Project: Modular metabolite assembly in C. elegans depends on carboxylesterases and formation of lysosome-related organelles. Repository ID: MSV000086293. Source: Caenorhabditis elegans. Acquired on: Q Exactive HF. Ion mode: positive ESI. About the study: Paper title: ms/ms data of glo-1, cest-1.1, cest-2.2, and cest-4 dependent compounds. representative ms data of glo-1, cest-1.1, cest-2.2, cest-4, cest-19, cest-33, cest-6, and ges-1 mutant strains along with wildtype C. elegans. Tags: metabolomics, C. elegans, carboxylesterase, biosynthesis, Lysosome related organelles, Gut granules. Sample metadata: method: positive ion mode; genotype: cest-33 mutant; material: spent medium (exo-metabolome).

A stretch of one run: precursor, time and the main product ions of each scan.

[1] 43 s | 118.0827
mz = [58.0655, 59.0733, 62.0723, 118.0828]
intensity = [212, 225, 15, 999]

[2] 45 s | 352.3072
mz = [84.0796, 86.0951, 97.0718, 100.0712, 112.1079, 114.0880, 171.1491, 182.1651, 267.2178, 352.3069]
intensity = [104, 233, 169, 999, 150, 189, 865, 279, 65, 872]

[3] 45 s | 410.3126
mz = [72.0809, 84.0795, 86.0952, 100.0713, 112.1080, 114.0880, 171.1491, 240.1706, 325.2233, 410.3125]
intensity = [67, 109, 177, 827, 142, 127, 999, 285, 66, 986]

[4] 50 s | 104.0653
mz = [58.0655, 59.0733, 60.0811, 104.0653]
intensity = [823, 31, 999, 166]

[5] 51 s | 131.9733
mz = [58.0655, 59.0733, 72.0809, 73.0842, 90.9006, 108.9099, 115.0913]
intensity = [103, 65, 75, 113, 999, 56, 202]

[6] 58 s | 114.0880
mz = [55.0546, 72.0809, 72.9373, 79.0543, 90.9451, 114.0881]
intensity = [33, 63, 999, 36, 163, 344]

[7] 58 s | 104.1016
mz = [58.0655, 60.0811, 62.0604, 62.9293, 86.0588, 87.0422, 104.1017]
intensity = [280, 279, 68, 12, 33, 12, 999]

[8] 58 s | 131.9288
mz = [58.0655, 73.0843, 90.9006, 108.9098, 115.0914, 131.9288]
intensity = [37, 37, 999, 64, 69, 124]

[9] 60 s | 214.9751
mz = [84.0796, 126.9571, 142.0039, 144.9695, 166.0975, 170.9851, 186.9801, 188.9957, 204.9907, 214.9749]
intensity = [95, 106, 45, 56, 58, 95, 409, 120, 999, 52]

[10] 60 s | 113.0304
mz = [70.0289, 95.0205, 96.0045, 113.0304]
intensity = [425, 37, 270, 999]

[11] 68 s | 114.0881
mz = [72.0809, 72.9372, 90.9450, 114.0880]
intensity = [68, 999, 191, 372]

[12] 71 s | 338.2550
mz = [72.0809, 85.0748, 86.0952, 98.0921, 114.0880, 140.0818, 194.1287, 198.1600, 225.1709, 338.2549]
intensity = [44, 58, 30, 206, 77, 391, 62, 47, 336, 999]

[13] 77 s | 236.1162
mz = [70.0653, 71.0686, 82.0520, 110.0673, 111.0643, 111.0706, 163.1059, 167.0645, 208.1273, 218.1117]
intensity = [407, 184, 138, 999, 148, 817, 223, 96, 142, 121]

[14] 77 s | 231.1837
mz = [72.0445, 100.0713, 101.0739, 114.0880, 115.0913, 214.1630]
intensity = [61, 999, 761, 80, 77, 60]

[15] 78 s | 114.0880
mz = [72.0809, 72.9373, 79.0543, 90.9451, 114.0881]
intensity = [40, 999, 38, 184, 376]

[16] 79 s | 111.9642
mz = [68.0496, 70.0653, 70.9419, 84.0432, 84.0796, 88.9504, 94.0617, 106.9583, 111.9642]
intensity = [32, 865, 999, 32, 86, 354, 39, 41, 118]

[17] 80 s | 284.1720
mz = [72.0445, 97.0718, 100.0713, 117.0988, 168.0768, 171.1492, 267.1452, 282.0900, 284.1718]
intensity = [56, 74, 999, 56, 390, 62, 39, 69, 440]

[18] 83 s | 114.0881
mz = [69.0701, 72.9373, 79.0543, 90.9451, 96.0773, 114.0881]
intensity = [53, 999, 45, 183, 38, 481]

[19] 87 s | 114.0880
mz = [69.0701, 70.0734, 72.9373, 79.0543, 85.0829, 87.0979, 90.9451, 96.0773, 114.0881]
intensity = [71, 105, 999, 66, 39, 49, 204, 43, 550]

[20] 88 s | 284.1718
mz = [72.0445, 86.0952, 97.0718, 100.0713, 117.0989, 168.0768, 171.1492, 267.1453, 284.1718]
intensity = [44, 35, 66, 999, 52, 401, 64, 37, 410]

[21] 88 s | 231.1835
mz = [72.0445, 100.0713, 101.0739, 114.0881, 115.0914, 214.1631]
intensity = [69, 999, 778, 80, 76, 69]

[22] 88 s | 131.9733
mz = [69.0701, 72.0809, 73.0842, 86.0952, 89.9372, 90.9006, 98.9989, 108.9097, 115.0913, 122.0165]
intensity = [170, 38, 38, 989, 35, 999, 58, 77, 73, 115]

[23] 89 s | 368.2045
mz = [72.0809, 114.0880, 195.0877, 198.1601, 253.1659, 308.1717, 351.1773, 368.2042]
intensity = [70, 205, 316, 110, 32, 999, 32, 995]

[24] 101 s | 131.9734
mz = [72.0809, 73.0843, 86.0952, 89.9373, 90.9006, 90.9376, 98.9989, 104.0442, 115.0915, 122.0166]
intensity = [41, 37, 999, 56, 623, 34, 47, 39, 62, 130]

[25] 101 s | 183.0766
mz = [56.9426, 72.9373, 84.0432, 90.9451, 113.9604, 131.9733, 141.9587, 155.0815, 159.9692, 183.0765]
intensity = [217, 492, 271, 117, 999, 190, 401, 421, 231, 117]

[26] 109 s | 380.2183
mz = [85.0272, 86.0952, 133.0751, 218.1651, 380.2179]
intensity = [31, 458, 304, 999, 308]

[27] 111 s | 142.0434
mz = [56.9426, 69.0449, 72.9372, 90.9450, 94.0365, 112.0464, 113.9604, 127.0180, 131.9733, 142.0434]
intensity = [293, 44, 238, 71, 143, 116, 339, 38, 61, 999]

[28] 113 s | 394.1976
mz = [69.0337, 69.0701, 85.0272, 86.0952, 97.0242, 128.1051, 147.0553, 215.1178, 232.1445]
intensity = [36, 44, 98, 999, 33, 38, 205, 44, 654]

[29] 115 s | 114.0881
mz = [69.0701, 72.0810, 72.9373, 79.0543, 90.9451, 96.0773, 114.0881]
intensity = [106, 31, 741, 109, 134, 72, 999]

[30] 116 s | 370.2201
mz = [58.0655, 70.0653, 84.0796, 101.1022, 112.0716, 114.0880, 142.0248, 157.1336, 212.1757, 214.0934]
intensity = [703, 994, 145, 922, 999, 309, 165, 448, 645, 205]
